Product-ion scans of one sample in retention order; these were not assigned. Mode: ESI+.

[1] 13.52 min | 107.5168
75.012; 45.2%
77.000; 46.6%
77.998; 43.8%
81.999; 47.9%
84.011; 47.9%
86.004; 83.5%
95.009; 27.4%
97.956; 100.0%
99.011; 50.7%
99.946; 28.8%
105.031; 54.8%

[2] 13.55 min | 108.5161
77.000; 5.1%
77.998; 45.7%
82.996; 6.4%
86.005; 13.5%
87.004; 100.0%
95.009; 5.1%
96.008; 30.6%
97.955; 4.4%
99.945; 8.2%

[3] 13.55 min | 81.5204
76.515; 32.2%
79.018; 100.0%

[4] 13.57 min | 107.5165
75.009; 51.6%
77.001; 100.0%
81.997; 45.3%
83.007; 54.7%
84.015; 87.5%
86.008; 35.9%
93.020; 51.6%
97.935; 39.1%
97.984; 37.5%
98.973; 28.1%
99.031; 35.9%

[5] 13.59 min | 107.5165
77.000; 38.6%
84.014; 53.5%
84.955; 16.8%
86.005; 97.0%
86.064; 45.6%
87.001; 24.8%
95.014; 100.0%
97.950; 52.5%
99.013; 30.7%
100.072; 20.8%

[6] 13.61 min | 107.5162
84.015; 34.4%
86.006; 100.0%
87.002; 33.3%
90.948; 34.4%
95.011; 25.0%
97.948; 50.0%
100.990; 32.3%
104.020; 33.3%

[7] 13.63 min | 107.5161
77.001; 18.3%
77.997; 20.0%
86.008; 100.0%
87.004; 53.9%
93.021; 41.7%
96.009; 28.7%
97.952; 75.6%
99.008; 21.7%

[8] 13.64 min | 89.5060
77.998; 37.3%
82.996; 9.1%
86.006; 11.2%
87.003; 100.0%

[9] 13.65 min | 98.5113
77.998; 27.3%
82.996; 13.4%
86.003; 4.3%
87.003; 100.0%
90.945; 6.0%
96.008; 25.5%
97.009; 8.7%

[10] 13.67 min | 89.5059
77.998; 32.5%
82.995; 6.0%
86.006; 8.8%
87.003; 100.0%

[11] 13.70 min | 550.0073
113.964; 7.3%
115.959; 25.6%
131.974; 5.1%
133.969; 11.4%
190.955; 5.5%
229.921; 10.0%
338.842; 4.5%
388.870; 5.1%
447.483; 4.4%
518.500; 4.5%
525.988; 5.4%
526.991; 100.0%
527.493; 19.3%
527.983; 5.3%
528.489; 4.6%
537.031; 4.2%
538.493; 7.3%
543.948; 6.4%

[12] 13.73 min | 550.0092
113.961; 4.5%
115.957; 32.4%
133.967; 6.1%
185.945; 4.5%
339.938; 4.1%
391.887; 4.1%
411.932; 5.5%
439.759; 4.1%
526.495; 5.8%
526.991; 100.0%
527.490; 32.7%
527.984; 6.4%
538.497; 11.0%
538.991; 4.1%
540.514; 5.9%

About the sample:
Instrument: maXis
Run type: blank
Project: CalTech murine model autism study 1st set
